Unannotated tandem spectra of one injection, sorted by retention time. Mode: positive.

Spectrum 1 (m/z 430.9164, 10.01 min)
<mz>87.9760</mz><i>7</i>, <mz>90.9795</mz><i>10</i>, <mz>96.9177</mz><i>6</i>, <mz>126.0255</mz><i>8</i>, <mz>134.9973</mz><i>7</i>, <mz>158.9641</mz><i>36</i>, <mz>168.0374</mz><i>13</i>, <mz>222.9858</mz><i>10</i>, <mz>226.7530</mz><i>9</i>, <mz>226.9510</mz><i>100</i>,
<mz>256.1719</mz><i>7</i>, <mz>296.1483</mz><i>6</i>, <mz>303.9805</mz><i>5</i>, <mz>307.0807</mz><i>6</i>, <mz>327.2025</mz><i>5</i>, <mz>364.0045</mz><i>6</i>, <mz>384.1845</mz><i>8</i>, <mz>388.2504</mz><i>7</i>, <mz>428.3063</mz><i>11</i>, <mz>429.2538</mz><i>9</i>,
<mz>429.3164</mz><i>24</i>, <mz>429.3979</mz><i>9</i>

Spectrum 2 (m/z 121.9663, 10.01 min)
<mz>95.0594</mz><i>6</i>, <mz>121.9655</mz><i>100</i>

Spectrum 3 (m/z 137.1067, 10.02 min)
<mz>136.0860</mz><i>14</i>, <mz>136.1131</mz><i>5</i>, <mz>137.0282</mz><i>7</i>, <mz>137.0773</mz><i>16</i>, <mz>137.1060</mz><i>100</i>

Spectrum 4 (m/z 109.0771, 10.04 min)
<mz>87.0038</mz><i>5</i>, <mz>107.0727</mz><i>6</i>, <mz>109.0744</mz><i>100</i>

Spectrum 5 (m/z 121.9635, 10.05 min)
<mz>95.0590</mz><i>9</i>, <mz>121.9669</mz><i>100</i>

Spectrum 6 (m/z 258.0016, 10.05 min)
<mz>80.9454</mz><i>8</i>, <mz>87.9770</mz><i>10</i>, <mz>90.9762</mz><i>100</i>, <mz>116.9915</mz><i>6</i>, <mz>133.0782</mz><i>5</i>, <mz>146.9902</mz><i>10</i>, <mz>147.0129</mz><i>19</i>, <mz>158.9604</mz><i>7</i>, <mz>186.9661</mz><i>9</i>, <mz>190.0157</mz><i>17</i>,
<mz>190.9706</mz><i>8</i>, <mz>191.0226</mz><i>16</i>, <mz>200.0984</mz><i>8</i>, <mz>217.1135</mz><i>15</i>

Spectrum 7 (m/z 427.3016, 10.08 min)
<mz>80.9474</mz><i>14</i>, <mz>90.9750</mz><i>41</i>, <mz>158.9623</mz><i>26</i>, <mz>163.1118</mz><i>9</i>, <mz>186.8909</mz><i>9</i>, <mz>190.8994</mz><i>9</i>, <mz>226.9525</mz><i>33</i>, <mz>233.0228</mz><i>9</i>, <mz>243.9664</mz><i>8</i>, <mz>292.9772</mz><i>12</i>,
<mz>293.9477</mz><i>8</i>, <mz>298.9732</mz><i>9</i>, <mz>299.1287</mz><i>9</i>, <mz>315.9692</mz><i>12</i>, <mz>331.1270</mz><i>10</i>, <mz>357.1321</mz><i>13</i>, <mz>371.1460</mz><i>8</i>, <mz>381.1301</mz><i>8</i>, <mz>384.7896</mz><i>12</i>, <mz>391.1373</mz><i>11</i>,
<mz>409.0014</mz><i>8</i>, <mz>427.3017</mz><i>100</i>

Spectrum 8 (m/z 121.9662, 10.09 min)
<mz>121.0734</mz><i>30</i>, <mz>121.9661</mz><i>100</i>, <mz>122.0711</mz><i>20</i>, <mz>122.0958</mz><i>71</i>

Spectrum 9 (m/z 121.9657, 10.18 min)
<mz>103.9595</mz><i>7</i>, <mz>121.9651</mz><i>100</i>

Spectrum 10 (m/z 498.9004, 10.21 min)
<mz>80.9448</mz><i>9</i>, <mz>87.0443</mz><i>12</i>, <mz>90.9757</mz><i>25</i>, <mz>123.0307</mz><i>11</i>, <mz>140.0659</mz><i>8</i>, <mz>158.9658</mz><i>24</i>, <mz>162.9956</mz><i>12</i>, <mz>163.0327</mz><i>8</i>, <mz>172.9937</mz><i>9</i>, <mz>175.1339</mz><i>8</i>,
<mz>198.0314</mz><i>8</i>, <mz>203.1283</mz><i>9</i>, <mz>226.9522</mz><i>100</i>, <mz>284.9603</mz><i>8</i>, <mz>332.0906</mz><i>10</i>, <mz>362.9213</mz><i>22</i>, <mz>377.1956</mz><i>11</i>, <mz>453.2859</mz><i>10</i>, <mz>495.5580</mz><i>18</i>, <mz>496.5893</mz><i>18</i>,
<mz>497.0009</mz><i>10</i>, <mz>497.3674</mz><i>8</i>

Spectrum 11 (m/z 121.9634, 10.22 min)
<mz>87.3858</mz><i>8</i>, <mz>105.4187</mz><i>10</i>, <mz>121.9647</mz><i>100</i>

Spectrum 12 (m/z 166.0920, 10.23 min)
<mz>83.0592</mz><i>8</i>, <mz>84.0439</mz><i>4</i>, <mz>124.0860</mz><i>100</i>, <mz>125.0874</mz><i>9</i>, <mz>148.0836</mz><i>3</i>, <mz>149.1163</mz><i>4</i>

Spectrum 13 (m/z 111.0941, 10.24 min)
<mz>93.0459</mz><i>7</i>, <mz>111.0904</mz><i>100</i>

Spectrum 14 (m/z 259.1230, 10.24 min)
<mz>80.9456</mz><i>12</i>, <mz>87.9737</mz><i>44</i>, <mz>90.9760</mz><i>100</i>, <mz>104.0053</mz><i>17</i>, <mz>120.0801</mz><i>16</i>, <mz>121.0988</mz><i>10</i>, <mz>134.0946</mz><i>17</i>, <mz>147.0119</mz><i>11</i>, <mz>155.9709</mz><i>13</i>, <mz>175.0124</mz><i>12</i>,
<mz>190.0227</mz><i>40</i>, <mz>190.9029</mz><i>10</i>, <mz>190.9772</mz><i>15</i>, <mz>191.9207</mz><i>16</i>, <mz>200.0244</mz><i>15</i>, <mz>202.1201</mz><i>13</i>, <mz>203.0302</mz><i>9</i>, <mz>215.1418</mz><i>14</i>, <mz>257.2649</mz><i>16</i>, <mz>259.1261</mz><i>46</i>

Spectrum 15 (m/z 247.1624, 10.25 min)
<mz>80.9488</mz><i>3</i>, <mz>124.0860</mz><i>100</i>, <mz>125.0903</mz><i>12</i>, <mz>147.0948</mz><i>3</i>, <mz>148.0850</mz><i>3</i>, <mz>149.0851</mz><i>4</i>, <mz>150.1145</mz><i>5</i>, <mz>163.0967</mz><i>3</i>, <mz>163.9879</mz><i>4</i>, <mz>164.1470</mz><i>4</i>,
<mz>165.1120</mz><i>13</i>, <mz>166.1260</mz><i>5</i>, <mz>189.1518</mz><i>5</i>, <mz>203.0584</mz><i>3</i>, <mz>205.0335</mz><i>4</i>, <mz>206.1387</mz><i>4</i>, <mz>231.1179</mz><i>3</i>, <mz>245.2652</mz><i>5</i>

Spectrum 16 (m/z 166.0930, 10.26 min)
<mz>83.0590</mz><i>2</i>, <mz>124.0861</mz><i>74</i>, <mz>125.0804</mz><i>9</i>, <mz>126.0707</mz><i>3</i>, <mz>148.0862</mz><i>3</i>, <mz>166.0969</mz><i>100</i>

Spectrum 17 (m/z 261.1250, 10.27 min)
<mz>90.9739</mz><i>100</i>, <mz>127.0214</mz><i>33</i>, <mz>189.0923</mz><i>26</i>, <mz>218.1557</mz><i>39</i>, <mz>245.1824</mz><i>41</i>, <mz>259.1145</mz><i>36</i>

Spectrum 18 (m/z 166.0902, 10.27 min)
<mz>83.0580</mz><i>6</i>, <mz>124.0858</mz><i>100</i>, <mz>125.0737</mz><i>4</i>, <mz>148.0876</mz><i>11</i>, <mz>149.0880</mz><i>4</i>

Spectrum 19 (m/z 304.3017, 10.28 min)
<mz>87.9749</mz><i>4</i>, <mz>91.0559</mz><i>4</i>, <mz>104.0094</mz><i>7</i>, <mz>118.0853</mz><i>3</i>, <mz>133.9836</mz><i>4</i>, <mz>134.9994</mz><i>4</i>, <mz>147.0164</mz><i>9</i>, <mz>148.8274</mz><i>3</i>, <mz>155.9523</mz><i>4</i>, <mz>168.0370</mz><i>8</i>,
<mz>169.0251</mz><i>6</i>, <mz>170.0319</mz><i>16</i>, <mz>179.0099</mz><i>3</i>, <mz>190.0248</mz><i>14</i>, <mz>212.2224</mz><i>9</i>, <mz>213.2411</mz><i>3</i>, <mz>218.9203</mz><i>3</i>, <mz>225.1498</mz><i>6</i>, <mz>235.1808</mz><i>3</i>, <mz>259.0218</mz><i>5</i>,
<mz>302.2953</mz><i>5</i>, <mz>304.3019</mz><i>100</i>

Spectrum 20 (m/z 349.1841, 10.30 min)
<mz>91.0505</mz><i>6</i>, <mz>222.9754</mz><i>10</i>, <mz>226.1069</mz><i>4</i>, <mz>253.0806</mz><i>4</i>, <mz>274.1912</mz><i>6</i>, <mz>281.0695</mz><i>5</i>, <mz>309.1027</mz><i>4</i>, <mz>315.0736</mz><i>4</i>, <mz>343.1367</mz><i>6</i>, <mz>347.1671</mz><i>10</i>,
<mz>349.1852</mz><i>100</i>

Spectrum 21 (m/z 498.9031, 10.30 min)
<mz>90.9759</mz><i>26</i>, <mz>158.9620</mz><i>24</i>, <mz>168.0343</mz><i>8</i>, <mz>175.1482</mz><i>11</i>, <mz>191.9141</mz><i>10</i>, <mz>204.9751</mz><i>7</i>, <mz>208.8942</mz><i>7</i>, <mz>216.9250</mz><i>9</i>, <mz>219.0641</mz><i>7</i>, <mz>226.9493</mz><i>100</i>,
<mz>239.1155</mz><i>8</i>, <mz>262.0725</mz><i>7</i>, <mz>279.9694</mz><i>6</i>, <mz>298.9844</mz><i>10</i>, <mz>331.9215</mz><i>8</i>, <mz>367.0091</mz><i>9</i>, <mz>465.0990</mz><i>7</i>, <mz>495.5614</mz><i>11</i>, <mz>495.5891</mz><i>8</i>, <mz>496.3006</mz><i>9</i>,
<mz>496.5781</mz><i>18</i>, <mz>497.2561</mz><i>12</i>

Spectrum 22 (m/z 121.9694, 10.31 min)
<mz>83.0593</mz><i>7</i>, <mz>95.0587</mz><i>11</i>, <mz>121.9664</mz><i>100</i>

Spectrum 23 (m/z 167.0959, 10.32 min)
<mz>81.0673</mz><i>5</i>, <mz>84.0633</mz><i>6</i>, <mz>124.0871</mz><i>100</i>, <mz>125.0842</mz><i>16</i>, <mz>125.9642</mz><i>5</i>, <mz>126.0741</mz><i>3</i>, <mz>126.1003</mz><i>6</i>, <mz>148.0846</mz><i>8</i>, <mz>149.0622</mz><i>4</i>, <mz>151.0152</mz><i>7</i>

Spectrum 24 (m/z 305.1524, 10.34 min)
<mz>85.0644</mz><i>4</i>, <mz>87.9742</mz><i>2</i>, <mz>91.0514</mz><i>14</i>, <mz>92.0589</mz><i>3</i>, <mz>151.0116</mz><i>4</i>, <mz>168.0397</mz><i>26</i>, <mz>169.0424</mz><i>8</i>, <mz>170.0294</mz><i>10</i>, <mz>190.0235</mz><i>18</i>, <mz>212.2339</mz><i>14</i>,
<mz>213.2395</mz><i>3</i>, <mz>245.1035</mz><i>2</i>, <mz>247.0921</mz><i>5</i>, <mz>258.0076</mz><i>8</i>, <mz>278.0165</mz><i>4</i>, <mz>284.0436</mz><i>3</i>, <mz>303.1485</mz><i>5</i>, <mz>305.1555</mz><i>100</i>

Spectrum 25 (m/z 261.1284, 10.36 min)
<mz>90.9033</mz><i>5</i>, <mz>90.9209</mz><i>3</i>, <mz>90.9753</mz><i>27</i>, <mz>126.0309</mz><i>6</i>, <mz>158.9532</mz><i>4</i>, <mz>161.0805</mz><i>6</i>, <mz>178.0945</mz><i>5</i>, <mz>216.0347</mz><i>6</i>, <mz>217.1177</mz><i>9</i>, <mz>233.0427</mz><i>4</i>,
<mz>261.1292</mz><i>100</i>

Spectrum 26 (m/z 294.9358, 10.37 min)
<mz>90.9755</mz><i>100</i>, <mz>92.9821</mz><i>6</i>, <mz>125.1373</mz><i>9</i>, <mz>145.9348</mz><i>5</i>, <mz>147.0087</mz><i>7</i>, <mz>158.9630</mz><i>86</i>, <mz>179.1066</mz><i>7</i>, <mz>185.1099</mz><i>7</i>, <mz>190.9432</mz><i>5</i>, <mz>223.0979</mz><i>6</i>,
<mz>225.0213</mz><i>6</i>, <mz>226.9522</mz><i>57</i>, <mz>227.0620</mz><i>6</i>, <mz>228.9563</mz><i>5</i>, <mz>247.9695</mz><i>6</i>, <mz>253.1443</mz><i>5</i>, <mz>254.2782</mz><i>6</i>, <mz>255.2885</mz><i>6</i>, <mz>271.0286</mz><i>5</i>, <mz>278.1372</mz><i>5</i>,
<mz>293.0551</mz><i>5</i>, <mz>293.1194</mz><i>6</i>

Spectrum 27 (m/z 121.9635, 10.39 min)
<mz>102.9557</mz><i>6</i>, <mz>121.9664</mz><i>100</i>

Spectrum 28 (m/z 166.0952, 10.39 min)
<mz>82.0271</mz><i>4</i>, <mz>83.0617</mz><i>7</i>, <mz>84.0490</mz><i>4</i>, <mz>109.0867</mz><i>3</i>, <mz>123.0852</mz><i>4</i>, <mz>123.1080</mz><i>4</i>, <mz>124.0855</mz><i>67</i>, <mz>125.0724</mz><i>10</i>, <mz>125.0864</mz><i>12</i>, <mz>126.0679</mz><i>2</i>,
<mz>138.1001</mz><i>3</i>, <mz>148.0837</mz><i>5</i>, <mz>149.0740</mz><i>3</i>, <mz>166.0973</mz><i>100</i>

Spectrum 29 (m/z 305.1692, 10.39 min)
<mz>78.9744</mz><i>12</i>, <mz>87.9724</mz><i>11</i>, <mz>90.9720</mz><i>20</i>, <mz>91.0514</mz><i>68</i>, <mz>96.0417</mz><i>15</i>, <mz>122.0543</mz><i>14</i>, <mz>147.0137</mz><i>31</i>, <mz>151.0061</mz><i>21</i>, <mz>155.9650</mz><i>16</i>, <mz>168.0370</mz><i>40</i>,
<mz>170.0306</mz><i>25</i>, <mz>189.9836</mz><i>16</i>, <mz>190.0191</mz><i>100</i>, <mz>201.1238</mz><i>12</i>, <mz>206.0916</mz><i>14</i>, <mz>212.2379</mz><i>82</i>, <mz>213.2421</mz><i>25</i>, <mz>215.0040</mz><i>22</i>, <mz>228.1753</mz><i>14</i>, <mz>236.9876</mz><i>17</i>,
<mz>244.0222</mz><i>17</i>, <mz>276.1129</mz><i>13</i>

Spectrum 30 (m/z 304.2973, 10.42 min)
<mz>80.9443</mz><i>4</i>, <mz>82.0261</mz><i>6</i>, <mz>91.0521</mz><i>5</i>, <mz>104.0069</mz><i>9</i>, <mz>113.0541</mz><i>7</i>, <mz>149.0896</mz><i>5</i>, <mz>151.0108</mz><i>13</i>, <mz>155.9610</mz><i>11</i>, <mz>158.9620</mz><i>9</i>, <mz>168.0411</mz><i>8</i>,
<mz>169.0409</mz><i>5</i>, <mz>170.0336</mz><i>21</i>, <mz>190.0173</mz><i>24</i>, <mz>197.0885</mz><i>4</i>, <mz>212.2041</mz><i>4</i>, <mz>212.2362</mz><i>18</i>, <mz>238.0546</mz><i>6</i>, <mz>258.0050</mz><i>13</i>, <mz>259.0012</mz><i>6</i>, <mz>290.0609</mz><i>7</i>,
<mz>302.3010</mz><i>11</i>, <mz>304.3000</mz><i>100</i>

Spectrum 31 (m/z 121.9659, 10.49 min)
<mz>121.9656</mz><i>100</i>, <mz>122.0950</mz><i>23</i>

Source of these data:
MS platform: maXis
Study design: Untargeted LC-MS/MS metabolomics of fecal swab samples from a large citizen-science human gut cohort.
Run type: blank
Study: AmericanGut3K dataset
Accession: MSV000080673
